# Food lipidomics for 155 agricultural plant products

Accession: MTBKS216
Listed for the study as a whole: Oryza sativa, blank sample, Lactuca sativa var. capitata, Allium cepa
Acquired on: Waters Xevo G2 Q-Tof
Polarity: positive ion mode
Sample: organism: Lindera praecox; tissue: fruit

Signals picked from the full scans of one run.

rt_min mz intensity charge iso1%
5.50 129.102 3.4e2 - -
5.50 780.528 3.1e2 - -
5.50 680.623 3.1e2 - -
5.50 756.552 9.2e2 - -
5.50 684.211 6.7e2 - -
5.50 884.730 6.0e2 1 88
5.50 845.613 6.0e2 1 52
5.50 786.607 4.7e2 - -
5.50 815.608 4.5e2 - -
5.51 813.611 7.2e2 - -
5.51 541.457 5.5e2 - -
5.51 1047.800 5.4e2 - -
5.51 1108.639 5.3e2 - -
5.51 1089.822 4.5e2 - -
5.51 1015.751 4.2e2 - -
5.51 624.222 4.2e2 - -
5.51 696.460 4.1e2 - -
5.51 695.596 3.7e2 - -
5.51 916.564 3.6e2 - -
5.51 1001.730 3.4e2 - -
5.51 114.095 3.3e2 - -
5.51 1109.665 3.3e2 - -
5.51 696.646 1.1e3 - -
5.51 880.685 8.8e2 - -
5.51 674.471 6.8e2 - -
5.51 1016.746 5.2e2 - -
5.51 761.574 5.2e2 - -
5.51 111.093 5.0e2 - -
5.51 624.236 4.6e2 - -
5.51 1044.761 3.9e2 - -
5.51 894.626 3.2e2 - -
5.52 874.648 1.3e3 - -
5.52 673.482 1.3e3 - -
5.52 170.131 8.2e2 - -
5.52 860.684 7.8e2 1 58
5.52 149.932 7.7e2 - -
5.52 685.194 5.6e2 - -
5.52 698.469 5.4e2 - -
5.52 687.623 3.3e2 - -
5.53 171.152 5.0e2 - -
5.53 924.728 3.1e2 - -
5.54 828.647 1.1e3 - -
5.54 790.652 6.3e2 1 72
5.54 903.574 4.1e2 - -
5.54 814.637 3.5e2 - -
5.54 621.542 3.4e2 - -
5.54 880.668 5.8e2 - -
5.54 652.578 5.5e2 - -
5.54 786.580 4.8e2 - -
5.54 149.022 3.3e2 - -
5.54 894.560 3.1e2 - -
5.54 875.649 2.9e2 - -
5.55 816.644 1.3e3 1 50
5.55 666.598 8.0e2 - -
5.55 784.572 5.8e2 - -
5.55 399.148 5.3e2 - -
5.55 1026.789 5.2e2 - -
5.55 337.273 4.5e2 - -
5.55 693.526 3.9e2 - -
5.55 1474.099 3.6e2 - -
5.55 1032.735 3.5e2 - -
5.55 167.034 2.9e2 - -
5.56 887.556 8.8e2 - -
5.56 814.656 5.6e2 - -
5.56 678.562 5.5e2 - -
5.56 822.588 5.3e2 - -
5.56 893.537 4.9e2 - -
5.56 429.377 4.5e2 - -
5.56 894.536 4.5e2 1 38
5.56 183.150 3.3e2 - -
5.57 603.537 1.2e3 1 47
5.57 997.694 6.4e2 - -
5.57 679.602 6.3e2 - -
5.57 826.629 5.8e2 - -
5.57 843.663 5.2e2 - -
5.57 341.307 5.0e2 - -
5.57 699.506 3.7e2 - -
5.57 1498.086 3.7e2 - -
5.57 1020.780 3.6e2 - -
5.58 1025.748 1.1e3 - -
5.58 844.653 5.2e2 - -
5.58 1020.758 4.9e2 1 58
5.58 704.524 3.4e2 - -
5.59 903.557 6.7e2 - -
5.59 780.547 7.0e2 - -
5.59 551.423 4.3e2 - -
5.59 820.677 4.2e2 - -
5.59 552.438 4.1e2 - -
5.59 821.681 3.6e2 - -
5.59 629.556 3.4e2 - -
5.59 600.572 3.4e2 - -
5.59 125.109 3.2e2 - -
5.60 717.524 8.2e2 - -
5.60 695.463 8.1e2 - -
5.60 680.591 5.8e2 - -
5.60 706.636 4.0e2 - -
5.60 829.677 3.8e2 - -
5.60 678.595 3.2e2 - -
5.60 760.573 1.1e3 - -
5.60 665.581 9.9e2 - -
5.60 699.682 4.2e2 - -
5.60 681.620 3.8e2 - -
5.60 887.587 3.0e2 - -
5.60 576.515 7.7e2 - -
5.60 761.586 4.2e2 - -
5.60 844.693 4.0e2 - -
5.61 604.530 1.1e3 - -
5.61 147.935 9.2e2 - -
5.61 171.154 6.4e2 - -
5.61 581.384 5.9e2 - -
5.61 877.691 5.8e2 - -
5.61 783.564 5.7e2 - -
5.61 860.605 5.0e2 - -
5.61 897.682 3.8e2 - -
5.61 861.663 3.4e2 1 69
5.62 593.600 1.4e3 - -
5.62 603.530 1.3e3 - -
5.62 718.526 1.1e3 - -
5.62 594.605 9.1e2 - -
5.62 662.610 5.8e2 - -
5.62 692.631 3.7e2 - -
5.62 666.514 3.1e2 - -
5.62 1193.844 2.9e2 - -
5.64 896.701 1.1e3 - -
5.64 895.672 5.7e2 - -
5.64 924.746 5.0e2 - -
5.64 601.510 4.7e2 - -
5.64 693.529 4.2e2 - -
5.64 858.610 4.0e2 - -
5.65 945.557 8.6e2 1 43
5.65 689.487 6.0e2 - -
5.65 952.745 5.9e2 - -
5.65 423.278 5.0e2 - -
5.65 928.733 4.3e2 - -
5.65 1052.780 3.6e2 - -
5.65 870.659 3.2e2 - -
5.66 599.497 8.4e2 1 57
5.66 169.134 7.5e2 - -
5.66 841.668 6.5e2 - -
5.66 698.489 6.3e2 - -
5.66 922.716 5.7e2 - -
5.66 700.479 3.8e2 - -
5.66 975.770 3.6e2 - -
5.66 864.706 3.4e2 - -
5.66 757.565 3.1e2 - -
5.67 599.508 1.0e3 - -
5.67 822.674 9.6e2 - -
5.67 759.581 9.2e2 - -
5.67 713.489 9.1e2 - -
5.67 943.557 7.8e2 - -
5.67 573.483 6.3e2 - -
5.67 699.486 5.2e2 - -
5.67 823.688 5.0e2 - -
5.67 671.463 4.7e2 - -
5.67 869.703 3.9e2 - -
5.69 784.583 6.7e2 1 31
5.69 718.540 6.3e2 - -
5.69 674.472 6.0e2 - -
5.69 1043.790 4.2e2 - -
5.69 1046.784 3.3e2 - -
5.69 1010.796 3.3e2 - -
5.71 689.494 7.4e2 - -
5.71 1038.815 6.5e2 - -
5.71 887.541 5.0e2 - -
5.71 981.761 4.9e2 - -
5.71 147.930 4.4e2 - -
5.71 597.484 3.2e2 - -
5.73 699.495 6.5e2 - -
5.73 1044.779 4.2e2 - -
5.74 882.719 1.1e3 - -
5.74 1087.659 3.8e2 - -
5.74 759.570 1.1e3 - -
5.74 997.789 8.8e2 - -
5.74 780.560 6.2e2 - -
5.74 801.585 5.1e2 - -
5.74 1023.803 4.4e2 - -
5.74 718.530 1.0e3 - -
5.74 894.691 9.8e2 1 70
5.74 695.461 9.3e2 - -
5.74 1009.792 5.0e2 - -
5.74 111.093 4.3e2 - -
5.74 1026.756 4.2e2 - -
5.74 896.715 3.7e2 - -
5.74 1084.644 3.4e2 - -
5.74 219.176 2.8e2 - -
5.75 391.285 1.2e3 - -
5.75 602.531 5.2e2 - -
5.75 675.484 5.1e2 - -
5.75 898.734 4.8e2 - -
5.75 1086.635 4.8e2 - -
5.75 279.156 4.0e2 - -
5.75 338.340 3.6e2 - -
5.75 786.591 3.0e2 - -
5.75 190.961 8.8e2 - -
5.75 757.558 6.1e2 - -
5.75 693.520 4.6e2 - -
5.75 900.727 3.7e2 - -
5.76 710.658 7.8e2 - -
5.76 429.376 4.9e2 - -
5.76 906.686 4.6e2 - -
5.76 577.524 3.3e2 - -
5.76 690.596 3.1e2 - -
5.77 1021.789 1.0e3 - -
5.77 573.490 7.6e2 - -
5.77 171.150 4.7e2 - -
5.77 886.649 8.8e2 - -
5.77 128.111 6.3e2 - -
5.77 674.482 6.3e2 - -
5.78 847.637 6.8e2 - -
5.78 711.672 6.1e2 - -
5.78 425.285 4.7e2 - -
5.78 552.427 4.3e2 - -
5.79 782.571 1.5e3 1 47
5.79 149.025 7.9e2 - -
5.79 170.130 7.5e2 - -
5.79 845.703 6.8e2 - -
5.79 1051.733 6.5e2 - -
5.79 614.552 4.8e2 - -
5.79 690.610 4.8e2 - -
5.79 688.626 4.3e2 - -
5.79 577.512 4.0e2 - -
5.79 871.683 3.5e2 - -
5.80 353.100 6.6e2 - -
5.80 718.541 6.5e2 - -
5.80 813.630 5.6e2 - -
5.80 916.548 4.4e2 - -
5.80 760.572 4.4e2 - -
5.80 1022.788 4.4e2 - -
5.80 884.718 3.7e2 - -
5.81 391.286 1.3e3 - -
5.81 758.545 1.2e3 - -
5.81 1143.649 9.6e2 - -
5.81 904.569 3.3e2 - -
5.83 671.460 4.8e2 - -
5.83 690.590 4.3e2 - -
5.83 1144.634 4.2e2 - -
5.83 991.711 3.6e2 - -
5.83 698.455 3.5e2 - -
5.84 1080.797 1.3e3 - -
5.84 782.552 1.3e3 - -
5.84 1073.696 1.0e3 1 67
5.84 1081.816 6.0e2 1 91
5.84 1053.616 4.6e2 - -
5.84 802.629 3.5e2 - -
5.86 655.648 1.4e3 - -
5.86 1067.786 8.6e2 - -
5.86 903.558 7.0e2 - -
5.86 1168.853 6.9e2 - -
5.89 519.288 9.2e2 - -
5.89 395.364 5.6e2 - -
5.89 697.451 4.8e2 - -
5.89 761.590 4.3e2 - -
5.91 529.457 1.0e3 - -
5.91 954.750 8.2e2 - -
5.91 780.541 7.1e2 - -
5.91 976.781 6.9e2 - -
5.91 1030.791 4.7e2 - -
5.91 597.491 3.5e2 - -
5.91 802.612 3.4e2 - -
5.94 599.506 1.0e3 - -
5.94 836.682 9.8e2 - -
5.94 640.581 4.9e2 - -
5.94 909.722 4.6e2 - -
5.94 128.105 4.1e2 - -
5.94 702.504 3.5e2 - -
5.96 862.664 1.2e3 - -
5.96 577.520 5.6e2 - -
5.96 1529.180 3.0e2 1 133
5.98 854.669 9.6e2 - -
5.98 899.752 8.8e2 - -
5.98 717.528 8.2e2 - -
5.98 884.730 7.7e2 - -
5.98 945.567 7.5e2 - -
5.98 840.672 7.2e2 - -
5.98 718.530 6.4e2 - -
5.98 190.964 4.6e2 - -
5.98 783.554 4.5e2 - -
5.98 878.622 4.1e2 - -
5.98 858.591 4.0e2 - -
5.98 955.734 3.8e2 - -
5.99 147.932 1.2e3 - -
5.99 947.575 9.3e2 - -
5.99 695.473 7.9e2 - -
5.99 1030.765 5.9e2 - -
5.99 170.135 5.3e2 - -
5.99 1022.772 4.1e2 - -
5.99 207.165 3.6e2 - -
5.99 1031.781 3.2e2 - -
6.00 821.672 8.8e2 - -
6.00 870.718 7.7e2 - -
6.00 887.550 5.7e2 - -
6.00 927.759 5.1e2 - -
6.00 600.567 4.8e2 - -
6.00 167.034 3.4e2 - -
6.01 783.573 4.7e2 - -
6.01 1005.779 4.2e2 1 97
6.01 841.630 3.3e2 - -
6.03 1154.697 8.6e2 - -
6.03 666.585 7.2e2 - -
6.03 301.216 3.0e2 - -
6.05 695.460 6.4e2 - -
6.05 149.026 6.4e2 - -
6.05 926.768 5.1e2 1 82
6.05 784.576 4.9e2 - -
6.05 756.558 3.6e2 - -
6.07 698.474 8.6e2 - -
6.07 782.643 7.6e2 - -
6.07 1007.778 4.9e2 - -
6.07 747.609 4.9e2 - -
6.07 600.516 3.9e2 - -
6.07 666.507 2.9e2 - -
6.09 759.576 7.8e2 - -
6.09 718.535 7.2e2 - -
6.12 952.776 1.0e3 - -
6.12 1060.759 5.9e2 - -
6.12 893.563 5.5e2 - -
6.12 953.768 4.8e2 - -
6.12 744.550 4.2e2 - -
6.12 139.124 3.1e2 - -
6.15 673.478 1.4e3 - -
6.15 599.498 9.0e2 - -
6.15 170.131 6.1e2 - -
6.15 203.180 4.7e2 - -
6.15 693.513 4.5e2 - -
6.15 698.502 3.8e2 - -
6.15 167.035 3.0e2 - -
6.18 573.486 5.7e2 - -
6.18 815.651 4.4e2 - -
6.18 601.509 4.3e2 - -
6.18 872.326 2.8e2 - -
6.21 870.704 1.3e3 - -
6.21 910.749 1.0e3 1 58
6.21 699.492 4.5e2 - -
6.23 1043.789 1.3e3 - -
6.23 1042.786 9.2e2 - -
6.23 758.584 6.6e2 - -
6.23 190.958 5.4e2 - -
6.23 888.728 3.9e2 - -
6.23 551.502 3.5e2 - -
6.25 1460.968 1.4e3 - -
6.25 979.755 5.9e2 - -
6.25 869.570 3.7e2 - -
6.25 629.546 3.3e2 - -
6.25 839.662 3.0e2 - -
6.27 864.682 1.1e3 - -
6.27 188.959 7.6e2 - -
6.27 823.681 3.9e2 - -
6.28 1461.948 1.2e3 - -
6.28 427.301 1.0e3 - -
6.28 693.624 7.9e2 - -
6.28 692.602 7.8e2 - -
6.28 863.691 7.5e2 - -
6.28 1462.988 4.8e2 - -
6.28 756.547 3.7e2 - -
6.28 886.562 3.1e2 - -
6.28 183.150 3.0e2 - -
6.30 1462.928 9.8e2 - -
6.30 782.592 6.4e2 - -
6.30 576.519 4.9e2 - -
6.30 902.765 3.1e2 - -
6.32 170.127 7.9e2 - -
6.32 1044.800 7.4e2 1 55
6.32 893.537 5.2e2 - -
6.32 1004.787 4.6e2 - -
6.32 907.726 3.7e2 - -
6.32 142.123 3.6e2 - -
6.34 553.440 1.3e3 - -
6.34 1073.833 1.2e3 1 48
6.34 1071.817 1.1e3 - -
6.34 698.474 4.0e2 - -
6.34 221.186 2.9e2 - -
6.35 599.510 8.0e2 - -
6.35 111.091 6.5e2 - -
6.35 1146.894 6.3e2 - -
6.35 1085.819 6.1e2 - -
6.35 128.108 4.1e2 - -
6.37 916.549 1.0e3 - -
6.37 784.581 4.0e2 - -
6.37 870.663 3.9e2 - -
6.37 949.771 3.0e2 - -
6.39 1062.767 1.3e3 - -
6.41 554.445 5.4e2 - -
6.41 1077.738 4.4e2 - -
6.41 695.657 3.6e2 - -
6.41 848.719 2.9e2 - -
6.44 877.270 8.4e2 - -
6.44 695.466 7.9e2 - -
6.46 557.493 1.2e3 1 39
6.46 782.565 6.7e2 1 52
6.46 758.549 6.5e2 - -
6.46 912.768 5.6e2 1 79
6.46 1008.790 3.7e2 - -
6.47 1006.803 5.9e2 - -
6.47 674.474 4.9e2 - -
6.47 886.745 4.5e2 - -
6.47 576.509 4.1e2 - -
6.47 151.123 3.1e2 - -
6.47 887.762 2.9e2 - -
6.47 719.447 2.8e2 - -
6.49 916.566 7.3e2 - -
